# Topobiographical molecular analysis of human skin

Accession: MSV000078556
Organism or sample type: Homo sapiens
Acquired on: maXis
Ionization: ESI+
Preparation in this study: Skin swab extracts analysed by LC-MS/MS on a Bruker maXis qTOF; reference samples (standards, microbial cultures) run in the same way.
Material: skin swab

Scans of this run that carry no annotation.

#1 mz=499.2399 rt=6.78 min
strong (>30%): 177.0914
medium (5-30%): 105.0319 377.1961 178.0942 378.1971 106.0374 179.0944
weak (<5%): 474.2209 438.2005 451.1968 311.2960 479.3870 131.0859 312.2910 134.9310 379.2110 142.0927 214.1448

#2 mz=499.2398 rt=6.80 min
strong (>30%): 177.0904 105.0317
medium (5-30%): 377.1994 497.3565 178.0942 192.1050 456.1974 378.2002 321.1904 311.2982 106.0373 116.9159 187.1443 259.0002 314.8299 123.0457 266.9538 496.3280

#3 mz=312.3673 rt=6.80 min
strong (>30%): 280.2485 244.9731 105.0311 181.1631 205.1950 297.2433 121.1061 186.1339 258.2264 275.2453 310.1299 149.0594 271.2654

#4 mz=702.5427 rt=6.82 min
strong (>30%): 702.5333
medium (5-30%): 685.5051 363.1936 503.2979 686.5162 283.2581 221.1397 458.2301 589.0399 133.0831 183.2105 213.1217 271.2646 278.1488 90.0611 281.2466 365.1349 478.3163

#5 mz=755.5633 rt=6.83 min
strong (>30%): 157.1214 215.1627 158.1252
medium (5-30%): 175.1322 273.2046 233.1722 331.2455 117.0926 753.4590 283.2614 274.2089 216.1658 173.1165 752.9456 115.0758 177.1103 291.2119 690.3964

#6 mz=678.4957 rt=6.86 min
strong (>30%): 678.4858
medium (5-30%): 353.1720 339.2485 365.1374 675.5379 543.3780
weak (<5%): 234.1421 474.8747 254.1469 212.1362 639.3634 351.1953 508.7402 191.0703 337.0984 365.1732 367.1705 674.5436

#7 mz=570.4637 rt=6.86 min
strong (>30%): 570.4554 553.4290
medium (5-30%): 371.2256 311.3016 271.2638 372.2322 554.4364 221.1331 201.0834 133.0841 340.3304 556.4391 177.1142 107.0839 146.1284 173.1299 309.1760 503.3018

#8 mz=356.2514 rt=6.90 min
strong (>30%): 109.1054 337.2755 263.2340 259.2753 338.2777 197.2283 244.2081 240.1704 126.9756 135.1134 268.1602 296.3423 149.1334 332.3055 156.9641 164.1535 220.0560 231.2094

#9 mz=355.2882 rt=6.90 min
strong (>30%): 263.2349 333.3030 315.2922 331.3038 165.1293 95.0897 282.1522 150.1403 155.1387 285.1835 338.2738 140.1159 191.0318 197.2283 215.1438 279.2243 350.3054
medium (5-30%): 119.0864

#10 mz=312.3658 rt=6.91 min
strong (>30%): 312.3612
weak (<5%): 149.0581 160.1284 185.1262 219.2134 161.0977 168.0869 269.1998 271.9436 295.2228

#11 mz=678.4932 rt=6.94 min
strong (>30%): 678.4834
weak (<5%): 675.5351 231.1951 133.0854 177.1139 365.1361 337.1050 601.3453 505.3401 235.1836 283.2605 674.5262 338.2209 119.0993 146.0923 564.3716 447.2695 491.5556

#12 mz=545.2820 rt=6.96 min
strong (>30%): 421.2905 229.1434 142.9391 491.3734 465.3240 492.3686 426.3289 441.3205 425.3242 337.2739 466.4045 334.2364 509.3788 102.0665 280.1682 233.1337 498.5049 199.0932

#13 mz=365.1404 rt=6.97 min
strong (>30%): 251.0458 303.1437
medium (5-30%): 252.0492 362.2972 285.1353 344.1714 321.1659 151.0528 233.0395 196.1136 305.1410 326.1625 311.2699 334.6982 152.0563 164.0797 202.1476 286.1382

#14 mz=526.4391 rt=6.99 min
strong (>30%): 509.4037 327.1995 133.0858 526.4316 510.4081
medium (5-30%): 316.2876 328.2112 177.1105 443.3328 134.0916 315.2892 95.0858 258.9009 123.1119 153.0902 186.1230 121.1039 311.2924

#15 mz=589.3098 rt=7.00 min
strong (>30%): 510.4188 239.0859 509.6869 469.3738 485.3394 195.0538 127.9971 154.0955 177.1167 205.8705 469.3399 587.3925 502.0137 113.9405 134.0295 131.9659 229.1464 229.2186

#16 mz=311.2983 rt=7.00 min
strong (>30%): 275.2751 123.0237 163.1566 105.0691 269.0010 143.1088 293.2917 294.2823 135.1158 308.8860 309.2390 295.2601 309.1308

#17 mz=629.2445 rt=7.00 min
strong (>30%): 261.1083 105.0353 290.0446 371.0973 102.0706 146.0924 188.0975 232.1295 124.0800 163.1490 190.1203 353.6625 217.0758 491.1549 324.9211 353.0346 452.3507 137.1338

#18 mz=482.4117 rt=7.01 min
strong (>30%): 465.3781 283.1728
medium (5-30%): 466.3784 133.0884 271.2630 284.1774 467.3766 463.1718 114.0955 377.3044 150.0478 135.0764 136.9173 221.1335 281.0511 456.2067 480.3928 178.1175

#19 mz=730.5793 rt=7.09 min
strong (>30%): 730.5692 173.1500
medium (5-30%): 713.5297 289.2336 231.1949 115.1113 159.1328 551.9387 714.5468 217.1752 232.1960 117.0944 377.2581 134.0962 397.1931 689.7437 220.8147 233.1767

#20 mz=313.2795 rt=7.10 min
strong (>30%): 313.2765 149.0582
medium (5-30%): 251.1983 293.8832 109.1034 123.1174 239.2420 266.2168 297.2774 155.1387 271.0918 271.2227 114.9678 153.1221 205.2006 220.2153 105.0333 311.1612

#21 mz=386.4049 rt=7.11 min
strong (>30%): 368.3887 369.3895
medium (5-30%): 125.1297 338.3672 351.3815 350.3816 202.9908 370.4157 109.0785 190.0822 141.1604 177.1104 277.2510 355.0875 121.1039 248.8374 159.9649 239.1793

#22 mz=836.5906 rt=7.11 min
strong (>30%): 836.5793
medium (5-30%): 793.5229 794.5245 832.6265 833.6412 139.0706
weak (<5%): 795.5417 834.4955 157.1252 637.1011 250.1972 311.3015 834.6344 251.7784 427.2061 430.3614 167.1011 351.2101

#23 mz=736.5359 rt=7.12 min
strong (>30%): 736.5275
medium (5-30%): 733.5767 734.5765 563.3840 173.1558 325.2691 291.2172 731.4220
weak (<5%): 108.0861 116.1146 734.3715 117.0922 131.0858 147.1275 213.1189 225.1789 389.2495 429.3391

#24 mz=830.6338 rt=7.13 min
strong (>30%): 215.1641 157.1192 273.2080
medium (5-30%): 793.5292 233.1709 117.0915 158.1268 428.2199 331.2429 367.2772 291.2141 427.2119 350.2793 814.6093 143.1064 813.6005 159.0810 311.2946

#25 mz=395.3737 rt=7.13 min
strong (>30%): 145.0999 105.0694 159.1171 131.0849 91.0563 133.1033 143.0845 107.0847 255.2135
medium (5-30%): 329.3215 175.1483 173.1308 139.1433 199.1466 247.2439 202.1635 109.0999 157.0998

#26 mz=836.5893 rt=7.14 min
strong (>30%): 793.5243 794.5364 133.0851 832.6260 833.6348 182.0043 219.1192 215.1730 221.1325 107.0778 742.4539 834.6333 115.1086 542.2940 553.9210 619.8069 821.3270 232.0598

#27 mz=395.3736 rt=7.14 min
strong (>30%): 159.1176 145.0992 241.1923 213.1630 133.0996 105.0683 147.1147 131.0841 275.2738 109.1007 157.0988
medium (5-30%): 255.2082 221.2217 242.1959 297.2528 173.1312 199.1467 289.2826

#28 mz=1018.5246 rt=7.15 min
strong (>30%): 201.1108 695.3619 177.0893 428.2144 545.2320 799.4036 642.3231 641.3099 427.2095 441.2148 477.2415 1014.5549 334.2365 178.0910 527.2281 546.2537 593.3329 966.6390

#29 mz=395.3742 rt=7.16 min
strong (>30%): 145.1000 147.1188 117.0716 159.1177 133.1020 175.1482 161.1297 199.1437 138.1367 129.0676 167.0395 167.1731 171.0798 193.1950 328.9256 329.1689 115.0531 287.2731

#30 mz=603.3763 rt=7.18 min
strong (>30%): 313.1769
medium (5-30%): 314.1789 146.0925 124.0798 102.0673 199.1233 221.1376 177.1102 133.0846 563.3676 311.2904
weak (<5%): 175.0923 168.0200 285.1089 291.6859 166.0902 190.1167 217.1403
